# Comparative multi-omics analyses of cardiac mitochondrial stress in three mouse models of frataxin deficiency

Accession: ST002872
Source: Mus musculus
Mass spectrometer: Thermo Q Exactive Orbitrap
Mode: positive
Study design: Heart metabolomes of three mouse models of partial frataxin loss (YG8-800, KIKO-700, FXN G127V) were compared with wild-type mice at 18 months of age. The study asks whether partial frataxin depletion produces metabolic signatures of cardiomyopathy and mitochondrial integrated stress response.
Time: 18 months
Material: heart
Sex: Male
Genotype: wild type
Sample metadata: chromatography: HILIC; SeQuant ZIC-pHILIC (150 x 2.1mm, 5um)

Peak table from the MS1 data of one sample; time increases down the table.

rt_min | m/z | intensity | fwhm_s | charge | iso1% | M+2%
9.07 | 295.129 | 3.8e4 | 7 | - | - | -
9.09 | 319.076 | 1.2e5 | 20 | - | - | -
9.09 | 160.097 | 1.1e5 | 28 | - | - | -
9.09 | 313.052 | 1.0e5 | 10 | - | - | -
9.09 | 73.052 | 8.6e4 | 10 | - | - | -
9.09 | 242.081 | 7.5e4 | 12 | - | - | -
9.09 | 201.123 | 7.4e4 | 20 | - | - | -
9.09 | 156.102 | 7.3e4 | 21 | - | - | -
9.09 | 363.092 | 6.7e4 | 17 | - | - | -
9.09 | 289.096 | 3.6e4 | 11 | - | - | -
9.11 | 280.070 | 3.5e5 | 23 | - | - | -
9.11 | 250.144 | 3.4e5 | 12 | - | - | -
9.11 | 206.069 | 2.1e5 | 20 | - | - | -
9.11 | 203.223 | 1.7e5 | 35 | - | - | -
9.11 | 228.051 | 9.1e4 | 14 | - | - | -
9.11 | 362.138 | 8.2e4 | 12 | - | - | -
9.11 | 72.081 | 8.1e4 | 27 | - | - | -
9.11 | 122.547 | 7.5e4 | 19 | - | - | -
9.11 | 144.048 | 6.2e4 | 16 | - | - | -
9.11 | 241.227 | 5.9e4 | 53 | - | - | -
9.11 | 447.200 | 5.4e4 | 14 | - | - | -
9.13 | 180.044 | 3.8e5 | 69 | - | - | -
9.13 | 215.223 | 3.5e5 | 49 | - | - | -
9.13 | 144.063 | 3.1e5 | 17 | - | - | -
9.13 | 276.155 | 2.1e5 | 11 | - | - | -
9.13 | 227.223 | 1.4e5 | 48 | - | - | -
9.13 | 86.060 | 1.4e5 | 61 | - | - | -
9.13 | 260.124 | 1.1e5 | 10 | - | - | -
9.13 | 140.037 | 9.5e4 | 11 | - | - | -
9.13 | 304.175 | 9.0e4 | 17 | - | - | -
9.13 | 259.013 | 8.6e4 | 12 | - | - | -
9.13 | 98.975 | 8.5e4 | 35 | - | - | -
9.13 | 201.055 | 8.2e4 | 5 | - | - | -
9.13 | 152.082 | 7.8e4 | 60 | - | - | -
9.13 | 143.082 | 7.8e4 | 49 | - | - | -
9.13 | 391.123 | 7.1e4 | 12 | - | - | -
9.13 | 147.169 | 6.8e4 | 37 | - | - | -
9.13 | 356.155 | 5.8e4 | 10 | - | - | -
9.13 | 137.059 | 5.6e4 | 28 | - | - | -
9.13 | 263.081 | 5.5e4 | 6 | - | - | -
